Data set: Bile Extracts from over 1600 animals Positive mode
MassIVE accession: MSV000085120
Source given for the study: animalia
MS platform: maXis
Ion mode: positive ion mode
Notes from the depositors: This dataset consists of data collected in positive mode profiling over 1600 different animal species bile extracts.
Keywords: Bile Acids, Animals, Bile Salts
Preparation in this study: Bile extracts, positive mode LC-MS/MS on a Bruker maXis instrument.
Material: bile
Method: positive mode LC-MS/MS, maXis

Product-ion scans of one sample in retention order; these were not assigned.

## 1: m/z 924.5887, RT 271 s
464.2811 : 100, 465.2837 : 30, 353.2451 : 20, 371.2572 : 16, 922.0154 : 12, 389.2675 : 10, 482.2933 : 9, 466.2797 : 9, 354.2499 : 5, 372.2596 : 4, 339.2673 : 4, 923.0211 : 3, 483.2954 : 3, 335.2364 : 2, 208.0637 : 2

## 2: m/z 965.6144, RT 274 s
412.2825 : 100, 430.2934 : 67, 464.2810 : 44, 413.2863 : 29, 466.3144 : 24, 448.3025 : 24, 337.2519 : 20, 431.2973 : 18, 465.2858 : 13, 467.3189 : 6, 449.3092 : 6, 482.2906 : 6, 338.2565 : 5, 414.2881 : 5, 319.2394 : 4, 432.3022 : 3, 522.2821 : 3, 227.1411 : 2, 339.2605 : 2

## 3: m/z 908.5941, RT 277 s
464.2802 : 100, 465.2848 : 33, 482.2901 : 11, 354.2759 : 9, 466.2814 : 9, 500.3005 : 7, 372.2860 : 6, 483.2963 : 4, 339.2635 : 4, 462.2653 : 4, 408.3059 : 3, 355.2699 : 3, 337.2496 : 3, 371.2540 : 3, 201.1616 : 2, 373.2827 : 2, 353.2430 : 2

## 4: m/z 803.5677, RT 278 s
341.2445 : 100, 359.2553 : 34, 355.2583 : 29, 342.2512 : 20, 464.2792 : 17, 399.3252 : 16, 417.3303 : 9, 373.2714 : 9, 400.3319 : 7, 360.2560 : 6, 356.2649 : 6, 323.2351 : 5, 353.2487 : 5, 522.2866 : 4, 418.3394 : 4, 381.3007 : 4, 465.2824 : 4, 231.1343 : 4, 354.2773 : 4, 374.2785 : 4, 504.2841 : 3, 377.2536 : 3, 339.2669 : 3, 399.2741 : 3, 354.2412 : 3, 476.3315 : 3, 482.2964 : 3, 159.1158 : 3, 475.3379 : 3, 479.2672 : 3, 371.2598 : 2, 324.2366 : 2, 457.3253 : 2, 342.1946 : 2, 213.1292 : 2, 213.1637 : 2

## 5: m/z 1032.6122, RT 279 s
464.2810 : 100, 465.2844 : 29, 482.2917 : 23, 500.3025 : 20, 466.2812 : 9, 483.2925 : 6, 501.3062 : 6, 399.3236 : 4, 417.3329 : 3, 339.2643 : 3, 502.2974 : 3

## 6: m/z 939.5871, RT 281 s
399.3227 : 100, 479.2805 : 68, 497.2914 : 44, 381.3124 : 42, 417.3336 : 40, 353.2439 : 31, 400.3269 : 29, 389.2666 : 22, 480.2839 : 20, 461.2712 : 17, 371.2562 : 17, 498.2950 : 13, 382.3176 : 13, 418.3366 : 12, 407.2769 : 10, 354.2492 : 9, 363.3014 : 8, 481.2812 : 6, 462.2734 : 6, 335.2334 : 6, 390.2703 : 5, 371.3262 : 5, 401.3282 : 4, 534.2932 : 4, 515.3005 : 4, 499.2927 : 4, 372.2591 : 4, 516.2836 : 4, 478.2622 : 3, 533.3119 : 3, 271.1673 : 3, 408.2834 : 3, 364.3057 : 3, 435.3441 : 3, 419.3424 : 2, 502.2969 : 2

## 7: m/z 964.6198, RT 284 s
504.3126 : 100, 522.3225 : 42, 505.3177 : 36, 502.2948 : 13, 523.3279 : 12, 540.3349 : 11, 506.3153 : 9, 379.2966 : 7, 503.2996 : 5, 520.3073 : 5, 558.3447 : 4, 524.3265 : 4, 464.2851 : 3, 538.3155 : 3, 541.3384 : 3, 380.3016 : 2

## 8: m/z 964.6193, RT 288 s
504.3123 : 100, 522.3228 : 46, 505.3155 : 32, 502.2974 : 16, 523.3267 : 15, 540.3325 : 12, 506.3143 : 9, 520.3076 : 7, 379.2983 : 7, 503.3014 : 5, 524.3264 : 5, 558.3441 : 4, 541.3365 : 4, 538.3185 : 3, 521.3126 : 3, 507.3185 : 2

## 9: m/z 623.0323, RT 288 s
540.0068 : 100, 623.0336 : 99, 477.9895 : 36, 558.0172 : 35, 393.9698 : 23, 475.9934 : 22, 455.9865 : 21, 413.9769 : 15, 415.9724 : 14, 541.0081 : 14, 331.9519 : 12, 289.9416 : 8, 457.9823 : 7, 351.9590 : 6, 373.9626 : 5, 291.9372 : 5, 353.9542 : 5, 287.9456 : 4, 204.9739 : 4, 333.9471 : 4, 329.9569 : 4, 559.0203 : 4, 290.9265 : 4, 352.9461 : 4

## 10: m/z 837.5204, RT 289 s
504.3130 : 100, 522.3223 : 63, 505.3162 : 35, 523.3270 : 25, 540.3345 : 21, 429.2615 : 12, 506.3111 : 9, 558.3440 : 8, 541.3387 : 8, 502.2953 : 7, 524.3260 : 6, 379.2962 : 5, 520.3057 : 5, 430.2628 : 4, 559.3480 : 3, 580.3235 : 3, 503.2996 : 3, 542.3376 : 2, 538.3176 : 2, 380.3024 : 2

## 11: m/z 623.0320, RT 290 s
540.0066 : 100, 623.0323 : 86, 477.9884 : 39, 558.0143 : 31, 393.9694 : 20, 475.9944 : 18, 455.9882 : 18, 415.9738 : 15, 413.9778 : 13, 541.0071 : 12, 331.9517 : 11, 351.9576 : 8, 289.9400 : 7, 457.9776 : 6, 478.9787 : 4, 291.9364 : 4, 290.9283 : 4, 333.9498 : 4, 269.9357 : 4, 353.9539 : 4, 329.9578 : 4, 559.0204 : 4, 125.9899 : 4, 287.9492 : 3, 395.9659 : 3, 391.9745 : 3, 373.9605 : 3

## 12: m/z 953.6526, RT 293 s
504.3126 : 100, 522.3226 : 81, 505.3124 : 30, 540.3339 : 28, 523.3279 : 25, 558.3451 : 22, 580.3282 : 13, 541.3397 : 12, 502.3028 : 11, 506.3165 : 9, 524.3239 : 9, 575.3685 : 8, 520.3069 : 7, 379.2983 : 6, 559.3502 : 6, 562.3214 : 5, 504.1932 : 4, 544.3028 : 4, 503.3027 : 4, 538.3198 : 4, 253.1939 : 4, 526.3000 : 3, 578.3049 : 3, 542.3248 : 3, 507.3163 : 3, 525.3212 : 3, 560.3168 : 3, 521.3163 : 3, 581.3240 : 3, 524.2784 : 3, 353.2395 : 3, 557.3342 : 2, 576.3716 : 2

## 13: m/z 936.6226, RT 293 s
504.3116 : 100, 522.3239 : 56, 505.3176 : 36, 502.2950 : 24, 523.3299 : 15, 379.3022 : 12, 503.3046 : 11, 520.3038 : 11, 506.3156 : 11, 524.3267 : 7, 540.3342 : 7, 521.3141 : 6, 504.2047 : 6, 253.1921 : 5, 380.2979 : 4, 250.1127 : 4, 528.3188 : 4, 126.0181 : 4, 538.3217 : 3, 541.3362 : 3, 429.2791 : 3, 397.3069 : 3, 411.2829 : 3, 462.2820 : 3, 523.2614 : 3, 430.3035 : 2, 538.2793 : 2, 353.2242 : 2, 353.2502 : 2, 381.3174 : 2, 559.2807 : 2, 462.2576 : 2

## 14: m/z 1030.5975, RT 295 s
504.3116 : 100, 522.3230 : 61, 502.2980 : 38, 505.3166 : 35, 523.3251 : 24, 520.3115 : 22, 503.3000 : 15, 540.3336 : 14, 506.3105 : 11, 521.3044 : 9, 379.2982 : 9, 524.3180 : 8, 538.3203 : 6, 541.3401 : 6, 253.1980 : 5, 558.3379 : 4, 556.3221 : 4, 539.3214 : 3, 213.1605 : 3, 507.3248 : 3, 502.1877 : 3, 357.2720 : 3, 380.2969 : 2, 518.2889 : 2, 557.3325 : 2, 536.3101 : 2, 250.1125 : 2, 126.0207 : 2, 569.3689 : 2, 475.3243 : 2

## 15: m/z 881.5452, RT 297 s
355.2614 : 100, 373.2718 : 54, 356.2631 : 26, 374.2750 : 15, 357.2730 : 12, 337.2509 : 4, 358.2803 : 4, 245.1521 : 4, 371.2570 : 2, 319.2449 : 2

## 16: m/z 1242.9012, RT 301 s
426.3191 : 100, 817.5836 : 63, 373.2719 : 61, 818.5858 : 33, 427.3236 : 26, 355.2612 : 22, 374.2742 : 15, 431.2757 : 13, 834.6086 : 10, 391.2820 : 9, 819.5916 : 9, 799.5743 : 8, 839.5662 : 8, 356.2647 : 6, 835.6130 : 6, 428.3284 : 5, 800.5733 : 4, 392.2859 : 3, 375.2784 : 2

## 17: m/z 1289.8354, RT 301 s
373.2715 : 100, 817.5828 : 40, 355.2612 : 40, 374.2750 : 29, 818.5869 : 21, 356.2646 : 12, 799.5735 : 11, 431.3138 : 11, 432.3173 : 10, 391.2821 : 9, 819.5905 : 6, 357.2750 : 6, 800.5756 : 5, 375.2792 : 5, 413.3037 : 4, 876.6279 : 4, 414.3064 : 4, 801.5827 : 3, 781.5623 : 3, 877.6304 : 3, 433.3182 : 3, 783.5776 : 3, 392.2857 : 3

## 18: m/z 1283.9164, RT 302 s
431.3137 : 100, 413.3026 : 43, 373.2711 : 40, 875.6257 : 33, 432.3175 : 29, 449.3244 : 23, 876.6301 : 19, 355.2617 : 18, 467.3356 : 18, 414.3078 : 13, 374.2755 : 11, 450.3279 : 8, 817.5837 : 7, 857.6165 : 6, 877.6353 : 6, 391.2819 : 5, 468.3400 : 5, 409.2935 : 5, 433.3186 : 5, 356.2654 : 4, 818.5887 : 3, 858.6169 : 3, 157.0843 : 3, 799.5718 : 2, 415.3087 : 2

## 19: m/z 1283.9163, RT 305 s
431.3133 : 100, 413.3031 : 39, 373.2719 : 34, 432.3170 : 29, 875.6246 : 27, 449.3242 : 22, 467.3350 : 18, 876.6295 : 17, 355.2607 : 12, 414.3057 : 11, 374.2747 : 9, 817.5843 : 7, 450.3258 : 7, 468.3394 : 6, 857.6159 : 5, 877.6292 : 5, 433.3220 : 4, 818.5877 : 4, 356.2660 : 3, 157.0840 : 3, 858.6156 : 3, 391.2814 : 3, 799.5751 : 2

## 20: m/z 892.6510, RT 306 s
431.3129 : 100, 413.3018 : 92, 414.3073 : 30, 432.3162 : 28, 484.3624 : 24, 489.3175 : 18, 449.3251 : 13, 373.2698 : 12, 355.2610 : 11, 467.3318 : 10, 157.0849 : 6, 395.2908 : 6, 485.3647 : 5, 253.1920 : 4, 433.3203 : 4, 415.3086 : 4, 468.3427 : 4, 356.2598 : 3, 450.3243 : 3, 429.2988 : 3, 487.2982 : 3, 374.2764 : 3, 427.3154 : 3, 369.3121 : 2, 411.2830 : 2

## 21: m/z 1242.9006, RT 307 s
426.3191 : 100, 373.2712 : 62, 817.5825 : 58, 818.5868 : 31, 427.3232 : 28, 355.2615 : 24, 374.2751 : 15, 391.2814 : 10, 834.6094 : 9, 819.5883 : 9, 799.5745 : 8, 431.2751 : 7, 356.2664 : 6, 835.6132 : 5, 427.2488 : 5, 428.3255 : 4, 800.5790 : 4, 839.5652 : 4, 392.2862 : 3, 375.2775 : 2

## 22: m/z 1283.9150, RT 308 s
431.3131 : 100, 373.2712 : 53, 413.3036 : 46, 432.3152 : 31, 449.3242 : 25, 875.6248 : 25, 355.2596 : 21, 467.3340 : 17, 414.3075 : 14, 876.6294 : 13, 374.2730 : 12, 817.5837 : 9, 433.3241 : 9, 450.3230 : 9, 468.3410 : 8, 426.3214 : 6, 415.3138 : 6, 857.6100 : 6, 818.5899 : 5, 356.2655 : 5, 859.6277 : 4, 391.2780 : 4, 877.6360 : 4, 799.5836 : 3, 858.6126 : 3, 157.0827 : 3, 451.3299 : 3, 395.2893 : 3, 469.3693 : 2, 411.2906 : 2

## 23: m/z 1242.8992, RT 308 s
426.3192 : 100, 373.2722 : 62, 817.5822 : 53, 818.5875 : 30, 427.3222 : 27, 355.2608 : 23, 374.2750 : 15, 391.2831 : 9, 834.6069 : 8, 819.5885 : 8, 431.2776 : 7, 356.2659 : 6, 799.5714 : 6, 835.6128 : 5, 428.3267 : 4, 800.5681 : 4, 839.5646 : 3, 392.2841 : 2, 375.2764 : 2

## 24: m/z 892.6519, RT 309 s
413.3027 : 100, 431.3133 : 99, 484.3610 : 68, 414.3062 : 29, 432.3164 : 26, 485.3656 : 20, 489.3167 : 19, 449.3259 : 10, 355.2620 : 10, 373.2725 : 9, 433.3212 : 5, 467.3366 : 5, 415.3096 : 4, 427.3117 : 4, 411.2882 : 4, 429.2965 : 3, 486.3706 : 3, 395.2910 : 3, 487.3012 : 3, 374.2736 : 3, 450.3219 : 3, 356.2643 : 3, 369.2429 : 2, 426.3200 : 2, 157.0840 : 2

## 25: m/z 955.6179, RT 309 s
413.3374 : 100, 489.3177 : 64, 355.2587 : 57, 395.3289 : 54, 511.3085 : 46, 493.2969 : 44, 373.2707 : 44, 431.3468 : 31, 414.3413 : 30, 414.3183 : 24, 490.3187 : 23, 377.3215 : 18, 432.3195 : 18, 512.3092 : 16, 356.2599 : 16, 396.3289 : 14, 484.3589 : 14, 432.3443 : 14, 431.2830 : 14, 374.2763 : 13, 494.2954 : 13, 475.2811 : 12, 547.2661 : 11, 485.3671 : 10, 199.0191 : 7, 411.3263 : 7, 487.3050 : 6, 141.1280 : 6, 415.3168 : 6, 213.1659 : 6, 373.2122 : 5, 431.2393 : 5, 491.3004 : 5, 545.0518 : 5, 378.3235 : 5, 414.2550 : 5

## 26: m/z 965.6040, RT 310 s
503.2813 : 100, 521.2905 : 39, 504.2861 : 35, 522.3011 : 13, 505.2848 : 11, 523.2913 : 6, 355.2626 : 5, 413.3041 : 4, 539.2973 : 4, 377.2854 : 4, 373.2688 : 3, 395.2955 : 3, 506.2882 : 3, 502.2953 : 2

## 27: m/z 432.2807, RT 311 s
413.3012 : 100, 432.2789 : 98, 137.0441 : 93, 414.3063 : 37, 199.1479 : 29, 213.1627 : 28, 145.0993 : 27, 253.1895 : 26, 227.1768 : 26, 171.1166 : 25, 255.2070 : 23, 159.1158 : 21, 367.2951 : 20, 185.1325 : 19, 241.1904 : 19, 254.2005 : 18, 147.1151 : 17, 157.0959 : 17, 173.1318 : 17, 187.1458 : 15, 161.1281 : 14, 105.0685 : 14, 119.0843 : 13, 215.1774 : 12, 211.1463 : 12, 395.2916 : 11, 143.0829 : 11, 201.1599 : 11, 239.1792 : 10, 131.0860 : 10, 95.0820 : 9, 305.2072 : 9, 415.2736 : 9, 135.1154 : 9, 281.2225 : 9, 415.3106 : 9

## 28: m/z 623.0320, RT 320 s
623.0334 : 100, 540.0054 : 92, 477.9893 : 37, 558.0184 : 33, 475.9942 : 20, 393.9711 : 19, 455.9892 : 18, 415.9732 : 13, 413.9766 : 13, 541.0104 : 12, 331.9536 : 10, 351.9591 : 7, 289.9417 : 7, 457.9806 : 7, 478.9901 : 6, 395.9663 : 5, 287.9499 : 5, 373.9641 : 5, 353.9588 : 5, 311.9449 : 4, 333.9506 : 4, 559.0153 : 4, 352.9435 : 4, 269.9371 : 4, 291.9356 : 4, 329.9568 : 3

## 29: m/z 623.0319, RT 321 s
540.0063 : 100, 623.0317 : 97, 477.9887 : 44, 558.0146 : 31, 475.9933 : 25, 393.9696 : 24, 455.9887 : 21, 413.9745 : 17, 415.9716 : 16, 541.0037 : 14, 331.9519 : 13, 351.9604 : 10, 289.9413 : 8, 457.9804 : 6, 287.9487 : 6, 291.9369 : 6, 373.9645 : 6, 478.9817 : 5, 395.9665 : 5, 290.9236 : 4, 125.9925 : 4, 559.0178 : 4, 333.9480 : 4, 269.9366 : 4, 352.9474 : 4, 353.9497 : 4, 329.9566 : 4

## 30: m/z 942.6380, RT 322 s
383.3282 : 100, 481.2959 : 91, 436.3728 : 78, 463.2852 : 65, 401.3387 : 59, 454.3864 : 48, 365.3216 : 42, 384.3305 : 36, 373.2725 : 33, 482.3008 : 29, 437.3795 : 27, 441.3275 : 27, 534.3390 : 26, 459.3420 : 25, 355.2610 : 24, 464.2897 : 21, 402.3382 : 21, 366.3236 : 15, 455.3889 : 15, 517.3203 : 12, 483.3023 : 9, 539.2933 : 8, 419.3470 : 7, 356.2663 : 7, 535.3474 : 7, 465.2915 : 7, 374.2716 : 6, 499.3109 : 6, 426.2610 : 5, 385.3395 : 5, 426.3184 : 5, 436.2924 : 5, 438.3796 : 5, 337.2501 : 5, 431.2707 : 5, 285.2420 : 4

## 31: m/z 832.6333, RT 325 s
355.2623 : 100, 373.2712 : 91, 371.2926 : 79, 353.2822 : 64, 372.2969 : 22, 426.3175 : 21, 356.2626 : 19, 374.2748 : 18, 354.2842 : 15, 389.3027 : 13, 335.2688 : 12, 424.3423 : 12, 391.2780 : 9, 429.2919 : 7, 337.2575 : 5, 425.3475 : 5, 427.3150 : 5, 336.2730 : 4, 407.3184 : 4, 390.3058 : 3, 383.3306 : 3, 355.1662 : 3, 245.1541 : 3, 184.0720 : 2, 295.2344 : 2, 561.2744 : 2, 375.2792 : 2

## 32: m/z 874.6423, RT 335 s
466.3509 : 100, 395.2916 : 69, 413.3035 : 42, 467.3549 : 29, 396.2971 : 19, 414.3075 : 13, 468.3543 : 7, 471.3064 : 5, 397.3025 : 4, 355.2627 : 4, 373.2720 : 4, 431.3102 : 4, 253.1951 : 3

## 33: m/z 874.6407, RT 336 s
466.3504 : 100, 395.2926 : 88, 413.3030 : 58, 467.3557 : 29, 396.2976 : 25, 369.2750 : 17, 414.3084 : 16, 471.3098 : 12, 397.3050 : 11, 387.2881 : 10, 455.3107 : 9, 431.3138 : 7, 355.2599 : 6, 415.3127 : 5, 373.2736 : 5, 370.2803 : 5, 468.3581 : 4, 379.2948 : 4, 398.3192 : 3, 456.3130 : 3, 388.2926 : 3, 371.2813 : 3, 468.3171 : 3, 432.3252 : 3, 377.2877 : 3, 215.1787 : 2, 253.1963 : 2

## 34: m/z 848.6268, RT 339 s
387.2867 : 100, 369.2767 : 99, 355.2599 : 35, 373.2700 : 35, 370.2812 : 34, 388.2912 : 25, 398.3264 : 19, 440.3394 : 14, 356.2674 : 14, 405.3004 : 12, 445.2901 : 11, 426.3207 : 11, 441.2982 : 10, 337.2498 : 9, 374.2740 : 6, 383.2978 : 6, 399.3282 : 6, 389.2946 : 6, 371.2868 : 4, 338.2582 : 4, 423.3129 : 4, 365.2787 : 4, 391.2810 : 4, 431.2791 : 4, 319.2424 : 3, 389.2641 : 3, 427.3273 : 3, 441.3475 : 3, 259.1694 : 3, 406.2984 : 3, 366.2846 : 3, 213.1615 : 3, 227.1385 : 3, 442.2968 : 3, 398.2570 : 2, 384.2762 : 2

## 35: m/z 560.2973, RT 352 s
102.0532 : 100, 361.2650 : 23, 184.0756 : 21, 213.1567 : 14, 157.0991 : 14, 241.1933 : 12, 203.1771 : 11, 362.2701 : 11, 504.3084 : 11, 247.0482 : 10, 379.2947 : 10, 505.3037 : 9, 388.2526 : 9, 171.1108 : 9, 253.1867 : 9, 432.2905 : 9, 95.0878 : 8, 185.1338 : 8, 117.0724 : 7, 199.1476 : 7, 159.1101 : 7, 204.1839 : 7, 198.0910 : 7, 103.0564 : 7, 249.1608 : 7, 248.0496 : 7, 120.0597 : 7, 140.0690 : 6, 149.0675 : 6, 109.0918 : 6, 187.1456 : 6, 148.0049 : 6, 161.1309 : 6, 281.2301 : 6, 503.3183 : 6, 515.2374 : 6

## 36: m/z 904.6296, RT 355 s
496.3373 : 100, 184.0715 : 38, 497.3423 : 28, 104.1055 : 16, 478.3268 : 7, 498.3381 : 7, 313.2709 : 3, 460.2518 : 3, 185.0758 : 2

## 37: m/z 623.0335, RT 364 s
540.0054 : 100, 623.0302 : 81, 477.9854 : 35, 558.0172 : 30, 475.9890 : 21, 393.9662 : 20, 455.9814 : 14, 541.0065 : 14, 413.9754 : 13, 165.0880 : 12, 331.9508 : 12, 351.9580 : 11, 415.9709 : 11, 373.9652 : 8, 353.9582 : 8, 289.9424 : 7, 184.0694 : 7, 539.9044 : 6, 457.9878 : 6, 287.9451 : 5, 478.9900 : 5, 415.9258 : 5, 329.9599 : 4, 204.9650 : 4, 411.9799 : 4, 494.0039 : 4, 245.9358 : 4, 352.9459 : 4, 125.9860 : 4, 269.9402 : 4, 333.9474 : 3, 291.9346 : 3, 395.9623 : 3, 455.9282 : 3, 290.9179 : 3, 313.2404 : 3

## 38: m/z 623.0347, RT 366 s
540.0063 : 100, 623.0300 : 86, 477.9898 : 34, 558.0173 : 27, 475.9942 : 22, 393.9679 : 21, 184.0733 : 18, 415.9710 : 17, 413.9765 : 15, 455.9859 : 14, 331.9553 : 13, 541.0010 : 10, 351.9556 : 8, 165.0883 : 6, 329.9586 : 6, 248.9790 : 6, 125.9898 : 6, 457.9796 : 5, 475.9460 : 5, 269.9368 : 5, 395.9687 : 5, 559.0199 : 5, 216.0854 : 4, 289.9421 : 4, 204.9753 : 4, 333.9492 : 4, 354.9357 : 4, 391.9721 : 4, 311.9496 : 4, 411.9827 : 4, 274.9312 : 4, 373.9604 : 4, 416.9584 : 4, 352.9471 : 3, 287.9481 : 3, 290.9235 : 3

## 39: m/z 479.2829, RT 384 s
341.3046 : 100, 381.3133 : 36, 310.3090 : 24, 245.2309 : 11, 95.0803 : 10, 382.3183 : 10, 189.1583 : 8, 105.0690 : 7, 184.0689 : 7, 161.0952 : 7, 175.1082 : 6, 173.0216 : 6, 173.0994 : 6, 342.2993 : 6, 161.1315 : 6, 155.0071 : 5, 162.0995 : 5, 145.0973 : 5, 231.1786 : 4, 147.1105 : 4, 133.0980 : 4, 297.2215 : 4, 213.1613 : 4, 201.1307 : 4, 477.2195 : 4, 267.2767 : 4, 123.1172 : 4, 285.2684 : 4, 190.1673 : 4, 311.3112 : 3, 201.1535 : 3, 109.1015 : 3, 173.0775 : 3, 187.1061 : 3, 269.1702 : 3, 246.2226 : 3

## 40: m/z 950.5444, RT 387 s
950.5435 : 100, 546.3558 : 38, 524.3656 : 7, 929.5678 : 7, 487.2651 : 7, 547.3494 : 6, 184.0756 : 6, 930.5466 : 5, 104.1069 : 4, 948.5197 : 4, 948.6025 : 4, 911.5577 : 4, 525.3908 : 3, 341.3008 : 3, 931.5513 : 3, 948.4772 : 3, 520.2635 : 3, 355.2567 : 3, 459.3391 : 3, 544.3398 : 3, 463.2809 : 2, 488.2903 : 2, 947.4880 : 2, 948.4415 : 2, 627.2825 : 2, 929.4202 : 2, 373.2610 : 2, 542.2543 : 2, 546.2430 : 2, 520.2331 : 2, 543.3668 : 2, 411.3272 : 2, 504.3074 : 2, 750.5104 : 2, 337.2526 : 2, 156.0750 : 2
